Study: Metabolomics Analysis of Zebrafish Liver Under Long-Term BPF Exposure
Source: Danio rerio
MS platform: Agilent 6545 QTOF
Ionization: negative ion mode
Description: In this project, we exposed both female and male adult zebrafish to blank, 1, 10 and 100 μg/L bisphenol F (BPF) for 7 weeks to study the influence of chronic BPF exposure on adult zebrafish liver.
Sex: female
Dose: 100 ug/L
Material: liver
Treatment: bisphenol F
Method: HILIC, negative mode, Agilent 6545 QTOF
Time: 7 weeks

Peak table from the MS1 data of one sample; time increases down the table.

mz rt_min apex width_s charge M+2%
222.9 9.07 3.2e2 6 - -
282.9 9.08 3.4e2 7 - -
184.9 9.08 2.8e2 7 - -
140.9 9.10 3.4e2 6 - -
244.9 9.15 3.8e2 6 - -
157.1 9.35 2.7e2 18 - -
115.1 9.43 3.4e2 34 - -
97.0 9.43 2.8e2 7 - -
302.1 9.48 3.7e2 5 - -
143.1 9.50 2.6e2 8 - -
101.1 9.51 2.8e2 11 - -
293.2 9.61 3.0e2 13 - -
97.0 9.70 2.9e2 5 - -
188.9 9.81 3.2e2 13 - -
560.9 9.85 2.7e2 13 - -
154.9 10.10 3.7e2 66 - -
238.9 10.13 3.1e2 6 - -
97.0 10.21 3.8e2 20 - -
115.1 10.24 3.2e2 22 - -
560.9 10.26 3.3e2 32 - -
293.2 10.61 3.1e2 66 - -
115.1 10.92 3.6e2 39 - -
293.2 11.01 3.3e2 38 - -
157.1 11.29 2.5e2 12 - -
107.9 11.39 2.9e2 19 - -
115.1 11.39 2.9e2 9 - -
81.0 11.44 2.6e2 6 - -
81.0 11.64 2.7e2 9 - -
96.0 11.70 3.4e2 48 - -
115.1 11.79 3.6e2 20 - -
96.0 12.02 2.9e2 10 - -
115.1 12.27 3.6e2 4 - -
96.0 12.37 2.8e2 9 - -
89.0 12.43 3.6e2 44 - -
560.9 12.47 2.5e2 7 - -
96.0 12.60 3.3e2 16 - -
115.1 12.88 2.8e2 24 - -
77.0 13.20 2.9e2 14 - -
173.0 13.21 3.1e2 11 - -
339.9 13.23 3.4e2 27 - -
96.0 13.26 3.2e2 11 - -
89.0 13.54 2.5e2 12 - -
115.1 13.61 2.9e2 13 - -
77.0 13.64 3.1e2 21 - -
133.0 13.73 3.0e2 9 - -
283.3 14.32 3.3e2 10 - -
337.9 14.57 3.2e2 12 - -
283.3 14.72 3.1e2 5 - -
293.2 15.02 2.9e2 8 - -
123.9 15.32 2.7e2 26 - -
107.9 15.50 2.6e2 9 - -
96.0 15.60 2.6e2 14 - -
293.2 15.91 3.8e2 29 - -
96.0 15.98 3.9e2 11 - -
415.0 16.18 2.3e2 10 - -
95.0 16.31 2.8e2 10 - -
325.0 16.55 3.1e2 44 - -
246.0 16.60 3.3e2 29 - -
491.0 16.73 3.5e2 69 - -
415.0 16.80 2.9e2 11 - -
265.0 16.93 2.9e2 13 - -
183.0 17.03 3.4e2 8 - -
95.0 17.03 2.5e2 7 - -
85.0 17.07 3.3e2 12 - -
196.0 17.13 3.5e2 72 - -
325.0 17.22 3.1e2 7 - -
325.0 17.40 2.9e2 6 - -
95.0 17.57 3.2e2 14 - -
957.0 17.65 2.6e2 5 - -
196.0 17.87 3.3e2 20 - -
246.0 17.90 3.2e2 47 - -
95.0 17.90 2.8e2 16 - -
957.0 18.32 2.8e2 18 - -
491.0 18.42 3.5e2 153 - -
246.0 18.43 3.1e2 32 - -
196.0 18.53 3.5e2 37 - -
325.0 18.55 3.1e2 59 - -
196.0 18.73 3.2e2 17 - -
95.0 18.73 2.9e2 21 - -
85.0 18.85 3.0e2 9 - -
246.0 19.13 3.4e2 34 - -
85.0 19.23 3.5e2 21 - -
103.0 19.47 3.9e2 76 - -
325.0 19.50 3.0e2 37 - -
196.0 19.52 3.3e2 39 - -
265.0 19.57 2.7e2 17 - -
196.0 19.78 3.2e2 19 - -
95.0 19.92 2.7e2 8 - -
129.0 19.92 2.5e2 6 - -
85.0 20.00 3.6e2 64 - -
957.0 20.02 2.4e2 17 - -
495.0 20.05 3.3e2 7 - -
325.0 20.09 3.3e2 21 - -
196.0 20.25 3.3e2 10 - -
495.0 20.25 2.9e2 9 - -
183.0 20.32 3.5e2 10 - -
246.0 20.49 3.5e2 78 - -
325.0 20.50 2.8e2 17 - -
491.0 20.77 3.4e2 11 - -
495.0 20.85 2.9e2 7 - -
